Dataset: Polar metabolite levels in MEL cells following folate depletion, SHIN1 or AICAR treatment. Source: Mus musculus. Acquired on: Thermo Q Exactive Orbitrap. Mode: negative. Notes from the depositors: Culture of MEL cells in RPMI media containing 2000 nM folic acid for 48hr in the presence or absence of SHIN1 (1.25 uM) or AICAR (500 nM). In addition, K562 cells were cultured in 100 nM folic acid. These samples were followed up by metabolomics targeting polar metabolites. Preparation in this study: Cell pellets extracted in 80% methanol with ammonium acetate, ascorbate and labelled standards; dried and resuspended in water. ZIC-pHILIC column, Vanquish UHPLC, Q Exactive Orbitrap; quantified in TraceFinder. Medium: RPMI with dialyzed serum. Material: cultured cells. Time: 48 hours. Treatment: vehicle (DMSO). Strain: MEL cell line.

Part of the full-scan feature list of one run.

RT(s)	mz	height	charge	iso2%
259	485.084	8.8e4	-	-
259	140.046	7.6e4	-	-
259	277.037	7.4e4	-	-
259	103.040	7.4e4	-	-
259	213.004	7.1e4	-	-
259	365.072	6.5e4	-	-
259	406.064	6.4e4	-	-
260	321.063	9.3e5	1	-
260	103.000	4.7e5	-	-
260	317.062	2.7e5	-	-
260	320.067	2.1e5	-	-
260	393.031	9.5e4	-	-
260	373.089	9.0e4	-	-
260	74.025	8.7e4	-	-
260	385.062	7.5e4	-	-
262	251.067	2.6e5	-	-
262	75.002	2.0e5	-	-
262	305.015	1.7e5	-	-
262	343.078	1.5e5	-	-
262	231.051	1.4e5	-	-
262	288.007	1.1e5	-	-
262	103.012	1.1e5	-	-
262	103.015	9.1e4	-	-
262	102.991	7.8e4	-	-
263	359.073	4.3e5	1	-
263	262.056	4.0e5	-	-
263	304.067	3.3e5	-	-
263	134.047	3.2e5	-	-
263	270.025	2.6e5	-	-
263	423.078	2.3e5	-	-
263	226.035	1.2e5	-	-
263	75.001	1.1e5	-	-
263	263.004	1.0e5	-	-
263	259.009	8.0e4	-	-
263	198.104	7.0e4	-	-
263	362.073	6.6e4	-	-
265	157.014	8.2e5	1	-
265	125.996	2.3e5	-	-
265	201.023	1.8e5	-	-
265	350.073	8.8e4	-	-
